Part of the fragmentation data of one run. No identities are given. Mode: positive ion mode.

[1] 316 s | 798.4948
613.3741|20 570.3458|16 569.3463|39 525.3173|58 481.2850|37 437.2599|33 393.2313|42 349.2005|15 305.1735|23 261.1422|18 221.1497|20 180.1120|18 177.1205|58 175.1051|14 134.0954|14 133.0926|100 131.0768|13 111.0498|16

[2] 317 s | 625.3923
625.3906|3 595.3689|6 594.3696|30 593.3645|64 470.2808|8 469.2783|35 468.2747|100 466.2581|4 345.1942|10 344.1908|42 343.1830|15 329.1663|6 302.1727|3 301.1697|16 289.1715|4 180.1111|7 133.0930|3

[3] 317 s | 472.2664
348.1785|3 347.1758|15 303.1837|15 181.1135|12 180.1105|100 168.0730|8 124.0816|6

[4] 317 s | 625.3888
595.3671|6 594.3644|28 593.3611|62 470.2769|7 469.2746|37 468.2720|100 466.2555|4 345.1906|9 344.1891|47 343.1806|16 329.1643|8 302.1699|3 301.1676|15 289.1679|4 180.1095|8

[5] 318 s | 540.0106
250.1225|9 239.1597|8 199.1047|8 195.1314|10 180.1092|16 177.1195|46 175.1051|8 155.0764|21 137.0651|26 134.0949|9 133.0915|100 131.0761|8 113.0659|14 111.0477|19 102.0736|8 99.0482|8 95.0554|9 91.0527|8

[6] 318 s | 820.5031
657.3998|24 614.3735|17 613.3671|26 569.3408|33 525.3145|46 481.2854|41 437.2551|34 393.2260|29 349.1981|30 305.1711|32 287.1606|16 283.1875|16 199.1063|15 177.1199|71 175.1062|15 144.0826|15 133.0917|100 131.0762|18

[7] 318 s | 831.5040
831.4984|100 829.4939|15 828.9930|26 828.4849|18 613.3675|7 569.3403|7 525.3139|10 437.2514|8 393.2259|8 371.2439|8 349.1998|6 221.1483|8 180.1101|6 177.1197|34 155.0769|9 137.0660|6 133.0915|63 111.0497|8

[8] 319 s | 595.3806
595.3754|78 593.3544|7 472.2879|14 471.2873|85 470.9984|5 470.2875|100 469.2714|5 468.2654|5 347.1985|5 346.1971|40 345.1958|81 344.1851|36 343.1768|12 303.1803|7 285.1693|4 180.1079|10 166.0919|18 126.0959|9

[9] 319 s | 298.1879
286.1737|25 285.1692|100 272.1585|20 271.1514|33 270.1460|23 226.1515|26 225.1454|38 213.1452|42 212.1370|46 211.1292|36 180.1080|36 178.0911|21 166.0913|88 152.0754|35 136.0795|17 126.0956|31 124.0797|28 122.1003|20

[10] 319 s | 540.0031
250.1175|22 221.1437|14 199.0978|18 181.1105|13 180.1067|65 177.1181|26 157.0891|20 155.0750|20 137.0629|23 135.0767|16 134.0936|14 133.0907|100 131.0784|13 127.0794|14 124.0829|12 113.0633|13 111.0486|19 91.0507|19

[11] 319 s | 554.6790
331.1873|7 283.1855|7 239.1585|11 195.1296|8 180.1078|14 178.1213|11 177.1190|33 175.1020|8 155.0746|20 139.0815|12 137.0644|20 134.0949|8 133.0904|100 113.0631|16 111.0481|15 102.0717|8 99.0493|9 91.0508|10

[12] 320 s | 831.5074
419.2440|8 331.1858|8 327.2130|9 287.1578|8 283.1850|10 265.1747|8 239.1560|9 221.1473|15 199.1039|10 195.1290|10 177.1179|69 175.1016|18 155.0744|9 137.0630|10 133.0903|100 131.0742|16 113.0635|10 111.0473|8

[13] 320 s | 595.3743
595.3682|79 593.3467|5 472.2817|16 471.2816|88 470.9942|7 470.2816|100 469.2657|4 347.1938|5 346.1929|44 345.1916|81 344.1802|22 343.1723|8 327.1767|4 303.1762|7 285.1654|4 180.1052|11 166.0898|21 126.0938|10

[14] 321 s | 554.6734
327.2141|9 239.1499|16 195.1284|9 180.1046|27 177.1155|39 175.1027|14 155.0732|21 146.0958|9 137.0631|16 134.0916|9 133.0887|100 119.0515|10 113.0626|21 111.0474|22 109.0672|12 95.0512|10 91.0492|21 89.0604|10

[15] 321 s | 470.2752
470.2755|17 347.1658|18 346.1927|11 345.1880|38 344.1781|6 304.1774|7 303.1773|13 293.1924|6 269.1309|4 182.0960|5 181.1082|11 180.1047|100 168.1057|17 168.0706|9 166.0911|7 137.0620|7 124.0795|9 120.0841|5

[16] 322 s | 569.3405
287.1555|10 243.1178|8 221.1414|12 199.0960|10 195.1206|13 180.1022|26 177.1136|57 175.0981|8 168.1046|9 155.0711|20 137.0616|21 135.0755|11 133.0873|100 131.0709|12 113.0596|16 111.0447|16 102.0675|9 99.0454|8

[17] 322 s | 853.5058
850.9679|6 415.2591|7 375.2027|9 331.1802|7 327.2045|12 287.1526|8 243.1269|8 239.1532|7 221.1391|8 177.1138|49 175.0986|12 155.0720|9 137.0616|7 134.0914|11 133.0870|100 131.0734|8 113.0608|6 111.0462|6

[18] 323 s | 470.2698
470.2694|7 348.1670|3 347.1624|18 345.1842|11 303.1739|15 181.1055|8 180.1036|100 168.1032|12 168.0669|6 166.0867|3 124.0767|5

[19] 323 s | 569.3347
551.3073|10 437.2367|9 261.1267|9 243.1189|15 239.1481|18 195.1198|11 194.1181|12 180.1004|34 177.1120|47 175.0978|16 155.0692|12 137.0590|38 133.0862|100 131.0723|12 113.0587|17 111.0428|13 99.0438|13 91.0461|16

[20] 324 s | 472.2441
347.1596|12 345.1793|4 303.1696|10 181.1047|12 180.1015|100 168.1007|12 168.0648|5 124.0755|4

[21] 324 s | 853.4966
850.9639|7 551.3055|7 463.2620|7 419.2259|12 331.1794|9 265.1662|12 221.1357|7 199.0901|7 180.1010|17 177.1121|43 175.0935|10 155.0687|9 137.0611|8 134.0881|10 133.0852|100 113.0623|9 111.0440|8 109.0274|7

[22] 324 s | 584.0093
581.3627|11 456.2894|17 313.1088|11 292.1651|11 243.1224|10 221.1390|11 199.0938|8 180.1003|23 177.1106|37 175.0955|10 168.1004|9 163.0847|8 155.0716|16 137.0593|14 133.0853|100 131.0701|8 113.0581|8 111.0445|11

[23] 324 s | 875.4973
873.4712|9 872.9667|9 872.4763|10 463.2515|7 371.2224|7 287.1477|9 283.1711|7 243.1234|8 221.1383|14 180.1034|13 177.1113|60 175.0952|12 155.0690|13 153.0520|7 134.0895|12 133.0855|100 131.0703|12 113.0604|8

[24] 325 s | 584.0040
582.3655|13 581.3601|20 457.2852|12 456.2789|23 313.1043|10 292.1606|14 239.1440|12 199.0938|10 180.0987|29 177.1093|53 175.0935|15 155.0672|32 137.0574|29 134.0868|11 133.0835|100 113.0582|14 111.0422|14 91.0459|15

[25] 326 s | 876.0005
474.2550|10 463.2487|9 459.2742|10 375.1983|9 327.1959|8 305.1802|10 303.1705|8 265.1600|8 239.1477|10 199.0938|11 180.0993|23 177.1094|58 175.0940|14 157.0887|16 155.0685|10 137.0563|8 134.0866|11 133.0840|100

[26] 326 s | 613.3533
594.3286|19 593.3211|49 525.2847|19 481.2552|35 469.2447|28 468.2448|79 437.2287|18 393.2043|16 344.1651|51 343.1606|28 331.1662|17 301.1528|20 180.0991|38 177.1095|44 155.0689|24 137.0563|19 133.0838|100 111.0427|21

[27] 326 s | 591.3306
470.2614|100 345.1780|59 344.1688|9 343.1608|3 166.0840|4

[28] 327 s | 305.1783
290.2093|8 245.1588|5 239.1809|8 181.1000|12 180.0979|100 178.0569|7 162.0875|5 152.0626|6 138.0881|23 136.1093|5 135.1025|5 134.0892|5 133.0946|6 124.0726|12 121.0856|9 120.0792|16 110.0969|6 108.0779|9

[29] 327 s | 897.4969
595.3299|12 569.3019|16 481.2560|14 419.2146|12 375.1954|12 293.1825|11 287.1410|15 283.1719|13 221.1334|18 180.0980|27 178.1113|10 177.1069|76 175.0896|11 155.0655|26 137.0566|13 133.0832|100 131.0675|15 113.0587|10

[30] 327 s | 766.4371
415.2449|7 349.1741|8 327.1946|12 305.1507|8 293.1747|6 283.1653|11 239.1448|10 221.1322|11 195.1176|6 180.0964|24 178.1094|11 177.1083|55 175.0925|11 168.0979|7 137.0569|8 133.0829|100 131.0669|8 111.0428|8

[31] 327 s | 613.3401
613.3325|37 593.3177|49 569.2973|30 525.2745|63 481.2508|41 469.2419|27 468.2438|61 437.2245|28 349.1743|31 344.1655|39 305.1485|28 195.1160|21 181.0959|21 180.0979|72 177.1075|53 137.0600|21 134.0851|20 133.0834|100

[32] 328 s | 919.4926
919.4902|100 917.4684|7 916.9879|19 613.3279|7 570.3058|6 569.3039|12 525.2762|7 481.2537|10 437.2300|6 393.1998|7 239.1397|6 221.1334|8 180.0987|15 178.1112|6 177.1076|23 155.0659|7 133.0832|30 113.0574|7

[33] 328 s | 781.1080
459.2674|6 437.2279|8 371.2178|11 327.1909|19 309.1831|7 305.1478|6 283.1693|16 239.1404|12 221.1316|11 180.0975|21 178.1112|14 177.1069|54 157.0854|6 137.0555|12 134.0862|13 133.0823|100 131.0667|10 113.0552|10

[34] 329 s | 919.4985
919.4849|95 917.4788|13 916.9868|18 657.3508|15 613.3259|10 595.3306|14 569.3060|11 419.2164|16 327.1908|10 293.1768|16 180.0963|18 177.1062|72 175.0951|17 168.0965|10 155.0650|25 137.0542|16 134.0877|12 133.0821|100

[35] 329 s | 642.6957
518.2333|8 500.2254|6 304.1902|12 303.1870|51 286.1802|16 285.1766|62 258.1850|34 257.1825|100 245.1465|15 239.1726|28 227.1362|29 199.1418|31 197.1271|6 180.0969|17 177.1074|13 159.1123|8 133.0824|24 117.0680|8

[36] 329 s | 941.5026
941.5021|100 939.5044|7 938.9995|8 613.3215|10 595.3251|6 569.2998|12 525.2750|7 481.2454|8 437.2268|7 393.2003|8 331.1670|6 221.1317|8 180.0959|18 177.1077|16 175.0919|6 157.0799|7 155.0650|6 133.0813|32

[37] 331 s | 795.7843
793.4095|12 481.2513|10 459.2656|8 371.2181|12 327.1931|14 293.1824|7 283.1669|21 221.1314|12 195.1165|12 180.0957|14 178.1091|10 177.1067|56 175.0916|14 155.0655|8 134.0854|9 133.0821|100 131.0669|12 113.0565|9

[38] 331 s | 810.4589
525.2716|9 481.2536|7 459.2723|7 437.2240|7 415.2422|10 371.2175|11 327.1894|12 283.1671|15 239.1418|15 221.1319|13 180.0971|15 177.1068|55 175.0901|9 155.0647|7 134.0858|8 133.0824|100 131.0659|13 113.0563|9

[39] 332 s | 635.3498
613.3264|18 569.2989|19 525.2714|24 512.2180|21 482.2469|17 481.2553|26 437.2292|25 349.1732|28 344.1620|84 343.1581|44 301.1453|26 261.1228|18 180.0965|100 177.1073|39 168.0979|30 166.0816|22 150.0900|17 133.0819|70

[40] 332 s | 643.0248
609.3162|16 525.2756|26 502.2401|26 481.2460|17 466.2204|28 395.1710|17 377.1628|15 359.1505|17 349.1705|19 343.1564|22 303.1606|16 273.1472|17 199.0877|21 180.0973|76 177.1076|28 168.0976|18 137.0558|23 133.0817|100

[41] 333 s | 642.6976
613.3116|16 591.3012|16 525.2703|16 502.2436|26 484.2277|17 481.2510|15 466.2227|23 377.1632|19 343.1618|22 305.1505|14 303.1609|17 194.1071|14 180.0969|70 177.1084|47 168.0948|16 155.0660|22 133.0829|100 102.0655|28

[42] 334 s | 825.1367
459.2674|7 415.2446|7 371.2159|8 349.1765|7 327.1927|13 287.1405|9 283.1711|10 265.1573|9 239.1404|10 221.1326|10 219.1192|8 180.0975|14 178.1081|7 177.1077|52 175.0908|11 137.0553|7 134.0873|14 133.0831|100

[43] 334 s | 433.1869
315.1242|18 308.1075|21 256.0560|18 223.1328|18 192.0986|17 180.0964|100 178.0816|29 168.0974|32 167.0817|23 166.0847|23 148.0688|17 147.0700|20 128.0659|17 126.0863|19 124.0735|16 124.0371|37 121.0624|16 108.0775|26

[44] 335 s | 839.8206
503.2955|14 481.2570|14 459.2712|21 437.2326|14 415.2538|15 371.2259|16 327.1959|13 283.1697|21 221.1359|17 195.1200|15 180.0999|39 178.1141|11 177.1094|92 175.0943|19 134.0861|14 133.0845|100 113.0594|10 111.0432|12

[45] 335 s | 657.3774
569.3112|17 502.2477|16 350.1255|16 331.1620|21 303.1700|35 293.1822|18 283.1690|16 212.0891|23 181.0999|25 180.0996|91 177.1082|42 168.0994|29 166.0858|27 164.0697|22 137.0597|22 133.0842|100 126.0898|20 120.0787|15

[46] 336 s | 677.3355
677.3372|20 552.2610|19 522.2213|29 519.2449|22 518.2426|79 500.2339|36 482.2254|28 339.1279|22 324.1052|49 303.1633|29 291.1312|21 273.1576|44 228.0837|27 180.0996|100 177.1085|19 168.0983|34 166.0837|22 133.0842|37

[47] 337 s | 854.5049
596.3525|50 595.3470|100 569.3168|15 525.2834|13 481.2568|12 470.2640|18 420.2274|11 415.2508|17 327.2031|15 305.1827|11 283.1712|22 265.1648|13 180.1006|29 177.1116|58 168.1013|16 157.0876|11 133.0850|98 111.0421|14

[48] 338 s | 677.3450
518.2516|36 500.2375|41 431.1846|22 387.1904|21 353.1722|68 351.1542|28 342.1169|26 335.1608|48 325.1135|23 324.1082|66 306.1000|23 303.1704|23 291.1331|30 182.0831|25 180.1015|100 177.1145|37 166.0881|27 133.0864|24

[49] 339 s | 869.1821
595.3480|32 481.2613|13 470.2683|12 331.1750|12 327.1981|12 283.1774|13 239.1544|18 221.1367|13 219.1232|13 201.1174|15 195.1254|11 181.1079|12 180.1008|45 177.1109|71 134.0896|19 133.0856|100 131.0688|24 113.0609|16

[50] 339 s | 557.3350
525.2922|10 437.2393|11 349.1740|10 235.1031|10 221.1389|14 181.1070|11 180.1031|100 177.1132|67 177.0527|14 175.0967|11 168.1031|19 166.0916|13 146.0952|29 144.0793|25 133.0871|85 124.0814|30 117.0906|9 102.0683|34

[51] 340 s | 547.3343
547.3326|65 423.2516|37 422.2468|93 421.2375|21 299.1707|28 298.1697|100 297.1629|44 272.1518|48 271.1439|19 221.1384|16 180.1032|83 177.1120|24 168.1030|12 155.1006|13 133.0880|21 126.0943|21 124.0824|13 102.0689|32

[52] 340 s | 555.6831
553.2589|12 481.2702|12 431.2618|12 393.2150|14 235.0968|21 180.1033|100 177.1128|30 177.0552|21 168.1041|24 166.0894|19 155.1020|15 150.0958|11 146.0970|14 144.0769|23 142.0933|11 133.0866|80 126.0929|14 124.0806|17

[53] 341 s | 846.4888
846.4846|100 843.3809|17 679.2692|14 595.3614|15 543.2518|17 470.2716|16 420.2293|15 305.1916|15 303.1716|18 221.1367|18 206.1171|16 180.1021|57 177.1133|52 168.1019|16 166.0900|20 146.0888|14 144.0771|22 133.0859|76

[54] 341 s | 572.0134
570.3259|13 481.2715|23 393.2110|17 224.0424|14 222.0800|15 221.1398|18 194.1213|17 182.1197|22 180.1046|52 177.1137|76 168.1047|24 166.0898|16 155.1014|17 146.0967|20 144.0769|44 133.0881|100 124.0841|24 102.0698|52

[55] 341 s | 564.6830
548.3452|11 547.3378|23 442.2665|12 441.2659|35 440.2617|26 424.2642|9 423.2527|35 422.2502|72 412.2657|24 316.1774|21 315.1743|100 287.1798|13 255.1531|14 180.1046|30 177.1139|22 133.0873|52 124.0828|14 102.0692|21

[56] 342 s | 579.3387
577.2415|15 393.2235|17 307.2057|15 275.1775|18 221.1414|17 181.1108|18 180.1034|72 177.1141|51 175.1008|18 168.1038|27 166.0921|32 155.1011|16 146.0931|24 144.0792|41 137.0611|17 133.0876|100 117.0909|16 102.0692|58

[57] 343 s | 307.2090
247.1852|15 183.1245|9 182.1216|100 164.1104|15 136.1147|4 126.0941|5 123.1030|6 122.0996|68 108.0830|4

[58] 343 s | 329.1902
329.1892|100 257.1631|6 247.1848|9 238.0806|8 224.1238|6 220.0644|9 206.1208|9 204.1010|9 199.1212|6 183.1224|9 182.1190|9 180.1071|7 166.0653|5 148.0772|16 126.0911|5 122.1006|11 120.0915|5 108.0850|6

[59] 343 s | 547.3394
547.3392|39 545.3227|10 424.2611|6 423.2566|24 422.2520|61 421.2420|6 420.2369|8 299.1759|27 298.1732|100 297.1648|32 283.1501|4 273.1584|8 272.1568|37 271.1488|9 239.1594|3 225.1420|6 180.1037|8 126.0947|3

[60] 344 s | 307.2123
247.1860|14 183.1250|10 182.1225|100 164.1107|19 136.1152|5 126.0943|6 123.1035|9 122.1005|73 109.0910|3 108.0838|5

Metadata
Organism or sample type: Homo sapiens
Acquired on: maXis
Study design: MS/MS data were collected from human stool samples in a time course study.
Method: maXis instrument, MS/MS
Material: stool
Data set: Human Stool Study from Human Stool
